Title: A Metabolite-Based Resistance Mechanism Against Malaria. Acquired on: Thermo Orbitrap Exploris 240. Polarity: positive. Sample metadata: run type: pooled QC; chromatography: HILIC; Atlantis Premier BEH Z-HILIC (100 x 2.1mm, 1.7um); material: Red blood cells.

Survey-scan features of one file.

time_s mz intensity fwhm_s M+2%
1009 798.6307 4.1e5 14 -
1009 847.9963 3.9e5 7 -
1009 794.2601 3.6e5 8 -
1009 801.8909 3.2e5 6 -
1009 894.9945 3.2e5 9 -
1009 837.4398 3.1e5 17 -
1009 779.7909 2.8e5 32 -
1009 756.4498 2.8e5 7 -
1009 723.2879 2.8e5 6 -
1009 837.1637 2.6e5 42 -
1009 760.0977 2.3e5 33 -
1009 888.5243 2.3e5 6 -
1009 895.9383 2.2e5 9 -
1009 841.8330 5.7e5 10 -
1009 798.5783 5.0e5 11 -
1009 888.2906 4.3e5 8 -
1009 887.2908 3.2e5 10 -
1009 837.8855 3.0e5 22 -
1009 843.1082 3.0e5 7 -
1009 795.8937 2.7e5 13 -
1009 839.9426 2.3e5 9 -
1009 894.8794 2.0e5 7 -
1009 895.5825 1.8e5 7 -
1010 799.6828 4.1e5 23 -
1010 845.2747 3.8e5 16 -
1010 894.3487 3.8e5 22 -
1010 759.2005 3.2e5 6 -
1010 801.6816 3.1e5 10 -
1010 886.4077 2.5e5 6 -
1010 802.4188 2.4e5 6 -
1010 895.6448 1.7e5 9 -
1010 887.7044 1.4e5 7 -
1011 839.1105 4.4e5 8 -
1011 757.9503 2.7e5 8 -
1012 801.1538 2.5e5 11 -
1012 839.4435 2.3e5 11 -
1012 756.4007 2.1e5 19 -
1012 848.0525 2.0e5 6 -
1012 838.4418 2.0e5 8 -
1012 760.3969 1.8e5 11 -
1012 250.9600 1.7e5 4 -
1013 893.0566 4.1e5 9 -
1013 896.6432 3.7e5 11 -
1013 802.2606 2.6e5 17 -
1013 758.0994 2.6e5 8 -
1013 803.4171 1.8e5 7 -
1013 131.1176 1.2e5 8 -
1014 845.7167 2.8e5 7 -
1014 795.1569 2.3e5 6 -
1015 800.5246 3.5e5 6 -
1015 799.9443 3.2e5 7 -
1015 846.6067 2.4e5 33 -
1015 798.9447 1.9e5 9 -
1015 838.3868 1.8e5 20 -
1015 857.1682 1.6e5 7 -
1016 888.9978 2.3e5 19 -
1016 840.8311 1.9e5 12 -
1016 779.6994 1.5e5 8 -
1016 184.0730 1.3e5 41 -
1017 796.7373 4.5e5 15 -
1017 797.6852 3.8e5 12 -
1017 794.8931 3.5e5 40 -
1017 857.5688 3.5e5 13 -
1017 721.5256 3.1e5 16 -
1017 794.1560 3.0e5 10 -
1017 802.3121 2.7e5 9 -
1017 802.2075 2.7e5 31 -
1017 688.5469 2.6e5 10 -
1017 845.8826 2.0e5 6 -
1017 802.7873 1.7e5 7 -
1018 794.1030 3.6e5 18 -
1018 893.5281 2.9e5 24 -
1018 885.7426 2.6e5 19 -
1018 688.5928 2.2e5 12 -
1018 798.8413 2.0e5 13 -
1019 758.3999 4.1e5 6 -
1019 841.9982 3.5e5 14 -
1019 837.9965 3.3e5 12 -
1019 795.4195 3.1e5 19 -
1019 755.1490 3.0e5 7 -
1019 896.8191 1.9e5 13 -
1019 800.8908 1.6e5 6 -
1019 136.0615 1.2e5 10 -
1020 891.4697 3.8e5 7 -
1020 756.5495 3.7e5 4 -
1020 838.6644 3.2e5 27 -
1020 858.1153 2.9e5 6 -
1020 798.9986 2.6e5 5 -
1020 795.4725 2.4e5 34 -
1020 795.9456 2.2e5 23 -
1020 805.7934 2.1e5 10 -
1020 93.4636 1.8e5 37 -
1021 844.4955 5.4e5 6 -
1021 756.5003 3.8e5 19 -
1021 797.8952 3.6e5 22 -
1021 758.4999 3.3e5 16 -
1021 887.3503 3.1e5 6 -
1021 844.5516 3.1e5 21 -
1021 850.1693 3.0e5 42 -
1021 756.6504 2.8e5 13 -
1021 839.5551 2.4e5 24 -
1021 721.0481 2.4e5 9 -
1021 88.5679 2.3e5 40 -
1021 798.9465 2.0e5 14 -
1021 798.7878 1.9e5 9 -
1021 759.8983 1.9e5 6 -
1021 845.2191 1.9e5 9 -
1021 802.0468 1.8e5 8 -
1021 848.2169 1.8e5 6 -
1021 88.5855 1.3e5 31 -
1021 802.9949 1.3e5 9 -
1022 796.3680 5.5e5 17 -
1022 794.5783 4.2e5 13 63
1022 893.9357 3.9e5 8 -
1022 799.6824 3.7e5 5 -
1022 800.2603 3.4e5 9 -
1022 794.9986 2.9e5 8 -
1022 893.7027 2.6e5 15 -
1022 896.5842 2.4e5 14 -
1022 837.4420 2.2e5 8 -
1022 887.2906 1.9e5 12 -
1022 836.3869 1.9e5 10 -
1022 896.2908 1.6e5 7 -
1022 887.6430 1.4e5 6 -
1022 755.0984 1.4e5 9 -
1022 794.6304 4.5e5 17 -
1022 756.9507 4.1e5 9 -
1022 893.4114 4.0e5 6 -
1022 795.0501 3.7e5 6 -
1022 844.3289 3.6e5 24 -
1022 760.1967 3.5e5 7 -
1022 839.4432 3.1e5 21 -
1022 858.3375 3.1e5 23 -
1022 796.4735 3.0e5 14 -
1022 793.8924 2.8e5 15 -
1022 799.7876 2.6e5 36 -
1022 886.5250 2.0e5 18 -
1022 795.5257 1.8e5 25 -
1022 755.1997 1.7e5 7 -
1022 848.1074 1.5e5 6 -
1022 793.8394 1.5e5 6 -
1023 890.0572 3.8e5 38 -
1023 838.7205 3.5e5 14 -
1023 800.2075 3.3e5 18 -
1023 839.6648 2.6e5 19 -
1023 839.7200 2.6e5 37 -
1023 759.1497 2.5e5 23 -
1023 723.3350 2.3e5 6 -
1023 760.2985 2.3e5 8 -
1023 93.4698 2.2e5 40 -
1023 795.3657 1.6e5 7 -
1023 98.9744 1.5e5 30 -
1023 801.0997 1.5e5 14 -
1023 225.1264 1.5e5 38 -
1024 794.0511 4.2e5 7 -
1024 800.1544 3.6e5 21 -
1024 894.2896 3.5e5 13 -
1024 843.2182 3.5e5 3 -
1024 847.0525 2.5e5 28 -
1024 839.7761 2.1e5 21 -
1024 802.6273 1.7e5 6 -
1024 88.5504 1.4e5 29 -
1025 793.9970 4.1e5 54 -
1025 842.1664 3.8e5 27 -
1025 858.1708 3.2e5 10 -
1025 838.2198 3.0e5 23 -
1025 858.2262 3.0e5 17 -
1025 794.7366 3.0e5 19 -
1025 797.7356 3.0e5 17 -
1025 887.9980 2.7e5 23 -
1025 840.7770 2.6e5 9 -
1025 793.1035 2.2e5 8 -
1025 887.4673 1.9e5 16 -
1025 714.7253 1.8e5 9 -
1025 801.0498 1.4e5 8 -
1026 721.4307 5.4e5 15 -
1026 759.2510 4.8e5 10 -
1026 850.3372 4.2e5 9 -
1026 813.1623 3.2e5 26 -
1026 896.5241 3.0e5 33 -
1026 755.0487 2.9e5 15 -
1026 885.4651 2.9e5 9 -
1026 802.1015 2.9e5 7 -
1026 844.9410 2.7e5 25 -
1026 802.1551 2.6e5 13 -
1026 845.0535 2.5e5 26 -
1026 758.0508 2.4e5 18 -
1026 760.4986 2.3e5 18 -
1026 800.6807 2.2e5 9 -
1026 88.5738 2.1e5 35 -
1026 88.5621 2.1e5 42 -
1026 88.5562 1.8e5 38 -
1026 88.5796 1.8e5 34 -
1027 888.1157 4.6e5 13 -
1027 796.4209 4.0e5 7 -
1027 889.5855 3.9e5 8 -
1027 858.2821 3.6e5 12 -
1027 757.6518 3.5e5 16 -
1027 892.9389 3.3e5 9 -
1027 892.8787 2.7e5 19 -
1027 892.3503 2.5e5 8 -
1027 794.3680 2.3e5 9 -
1027 850.1090 2.3e5 5 -
1027 755.4495 2.0e5 9 -
1027 889.2318 1.3e5 7 -
1028 799.8914 3.4e5 27 -
1028 723.2877 3.0e5 16 -
1028 894.2305 2.9e5 36 -
1028 797.6325 2.7e5 15 -
1028 888.9375 2.6e5 12 -
1028 793.9453 2.5e5 16 -
1028 837.2745 2.3e5 18 -
1028 837.8864 2.2e5 14 -
1028 723.1437 2.0e5 12 -
1028 885.4091 1.6e5 9 -
1029 795.9994 5.0e5 17 -
1029 802.4704 3.8e5 6 -
1029 779.6084 2.8e5 17 -
1029 893.8178 2.8e5 16 -
1029 845.8284 2.6e5 10 -
1029 688.6380 2.5e5 8 -
1029 760.0468 2.2e5 7 -
1029 794.2605 1.9e5 16 -
1030 894.1128 4.1e5 13 -
1030 839.3313 4.0e5 6 -
1030 893.9947 3.8e5 17 -
1030 887.3499 3.1e5 11 -
1030 796.6323 2.9e5 6 -
1030 837.2188 2.8e5 25 -
1030 890.2926 2.6e5 28 -
1030 890.1156 2.6e5 18 -
1030 847.9396 1.9e5 5 -
1030 857.1673 1.9e5 10 -
1031 887.4085 2.9e5 43 -
1031 759.9966 2.0e5 6 -
1031 723.4783 2.0e5 8 -
1032 721.1918 5.4e5 25 -
1032 799.1053 5.3e5 6 -
1032 844.6078 3.9e5 18 -
1032 758.2505 3.6e5 9 -
1032 887.8803 3.2e5 21 -
1032 893.8763 3.1e5 21 -
1032 723.3357 2.9e5 5 -
1032 723.3828 2.9e5 18 -
1032 802.5745 2.9e5 5 -
1032 797.9473 2.7e5 22 -
1032 759.7019 2.5e5 16 -
1032 842.8869 2.4e5 19 -
1032 846.9962 2.2e5 20 -
1032 795.1568 2.1e5 13 -
1032 893.7590 2.0e5 25 -
1032 888.4694 1.7e5 10 -
1032 895.8193 1.7e5 9 -
1032 795.1034 1.6e5 20 -
1032 887.5857 1.5e5 11 -
1033 844.2183 3.9e5 19 -
1033 721.4783 3.2e5 26 -
1033 800.4187 2.8e5 5 -
1033 896.7018 2.7e5 14 -
1033 800.3651 2.6e5 20 -
1033 837.1082 2.1e5 36 -
1033 885.5774 2.1e5 9 -
1033 889.1756 1.8e5 27 -
1033 93.5007 1.6e5 35 -
1033 794.3145 1.4e5 7 -
1033 847.2190 1.3e5 9 -
1034 846.8292 4.9e5 10 -
1034 889.5268 3.3e5 11 -
1034 802.2611 3.0e5 13 -
1034 858.5057 2.5e5 18 -
1034 896.7603 2.5e5 35 -
1034 779.4263 2.5e5 42 -
1034 795.0001 2.4e5 7 -
1034 794.2097 2.0e5 14 -
1034 846.1067 1.8e5 9 -
1034 846.5556 1.3e5 6 -
1034 802.3649 3.7e5 13 -
1034 800.0492 3.0e5 17 -
1034 64.0156 2.6e5 217 -
1034 813.1097 2.6e5 35 -
1034 758.1507 2.4e5 10 -
1034 756.5503 2.3e5 13 -
1034 801.5233 1.6e5 17 -
1034 803.5750 1.6e5 8 -
1034 98.9614 1.3e5 22 -
1034 136.0615 1.1e5 10 -
1035 846.7731 4.6e5 5 -
1035 888.0569 3.1e5 33 -
1035 838.6087 2.8e5 10 -
1035 895.7010 2.5e5 6 -
1035 793.1554 2.4e5 11 -
1035 794.4739 2.1e5 18 -
1035 759.8000 1.7e5 11 -
1035 721.0493 1.5e5 20 -
1035 892.4098 1.5e5 18 -
1036 891.5869 3.5e5 35 -
1036 802.3125 3.2e5 18 -
1036 888.3503 3.1e5 16 -
1036 798.5796 2.5e5 16 -
1036 885.5221 2.4e5 14 -
1036 892.8186 2.1e5 6 -
1036 888.5249 1.7e5 5 -
1036 845.1642 1.7e5 11 -
1036 794.4196 1.7e5 7 -
1036 857.7687 1.5e5 23 -
1036 845.8290 1.5e5 6 -
1036 757.9506 1.4e5 10 -
1036 795.6836 1.3e5 6 -
1036 93.5068 1.2e5 7 -
1037 798.9978 4.3e5 4 -
1037 796.0530 3.4e5 4 -
1037 794.7356 3.3e5 16 -
1037 837.9407 3.2e5 9 -
1037 846.7184 3.2e5 36 -
1037 889.0567 2.9e5 9 -
1037 887.1135 2.7e5 9 -
1037 838.3865 2.5e5 14 -
1037 794.6296 2.3e5 7 -
1037 837.3303 2.3e5 6 -
1037 888.8212 2.0e5 12 -
1037 858.1152 1.9e5 5 -
1037 896.8191 1.7e5 13 -
1037 796.5787 1.7e5 5 -
1037 843.1103 1.7e5 9 -
1037 805.7938 1.3e5 15 -
1038 759.6014 4.5e5 5 -
1038 896.4662 3.0e5 7 -
1038 839.1653 2.9e5 17 -
1038 799.8901 2.9e5 7 -
1038 796.4731 2.8e5 13 -
1038 794.9462 2.7e5 28 -
1038 754.9984 2.6e5 22 -
1038 796.6843 2.4e5 25 -
1038 894.4070 2.2e5 18 -
1038 802.1553 2.2e5 8 -
1038 848.2178 2.2e5 9 -
1038 885.4076 2.1e5 10 -
1038 798.8945 1.9e5 9 -
1038 845.8832 1.8e5 14 -
1038 892.6444 1.7e5 16 -
1038 897.9941 1.7e5 5 -
1038 98.9679 1.2e5 14 -
1039 794.7869 3.9e5 5 -
1039 893.2936 3.3e5 10 -
1039 800.5246 2.7e5 8 -
1039 887.2919 2.7e5 12 -
1039 813.3208 2.5e5 30 -
1039 765.4041 2.5e5 7 -
1039 858.1701 2.3e5 16 -
1039 837.2186 2.1e5 15 -
1039 892.4702 2.1e5 10 -
1040 842.8334 5.7e5 6 -
1040 799.0512 4.6e5 9 -
1040 889.9986 4.1e5 21 -
1040 794.0515 3.3e5 10 -
1040 894.1717 3.2e5 30 -
1040 797.6846 2.8e5 20 -
1040 844.1075 2.8e5 17 -
1040 887.9394 2.3e5 12 -
1040 798.9468 2.0e5 5 -
1040 887.2317 1.9e5 12 -
1040 836.9413 1.9e5 10 -
1040 760.1468 1.7e5 10 -
1040 888.9964 1.6e5 6 -
1041 840.1094 2.8e5 10 -
1041 839.2756 2.7e5 26 -
1041 888.4090 2.5e5 20 -
1041 839.3880 2.1e5 5 -
1041 890.1738 2.0e5 7 -
1041 794.1040 1.9e5 8 -
1041 850.1129 1.9e5 13 -
1041 795.6295 1.8e5 5 -
1041 805.8960 1.4e5 8 -
1041 762.2468 1.0e5 12 -
1042 857.3681 3.4e5 14 -
1042 758.5505 2.4e5 7 -
1042 190.9791 2.0e5 42 -
1042 756.3503 1.6e5 27 -
1042 756.4008 1.6e5 11 -
1042 885.5794 1.5e5 11 -
1042 151.0963 1.1e5 29 -
1042 849.8282 9.4e4 10 -
1043 794.8411 3.7e5 5 -
1043 893.8179 3.0e5 13 -
1043 857.5682 2.8e5 9 -
1043 889.4686 2.2e5 5 -
1043 840.0549 1.9e5 7 -
1043 890.2939 1.9e5 7 -
1043 889.5271 1.9e5 8 -
1043 805.4774 1.8e5 6 -
1043 688.6386 1.7e5 7 -
1043 795.9463 1.6e5 7 -
1043 798.6845 1.6e5 12 -
1043 844.8296 1.6e5 8 -
1043 845.6630 1.6e5 7 -
1043 837.3842 1.6e5 10 -
1043 802.1015 1.5e5 8 -
1043 849.1592 1.3e5 8 -
1044 894.4657 2.1e5 10 -
1044 857.1686 1.8e5 7 -
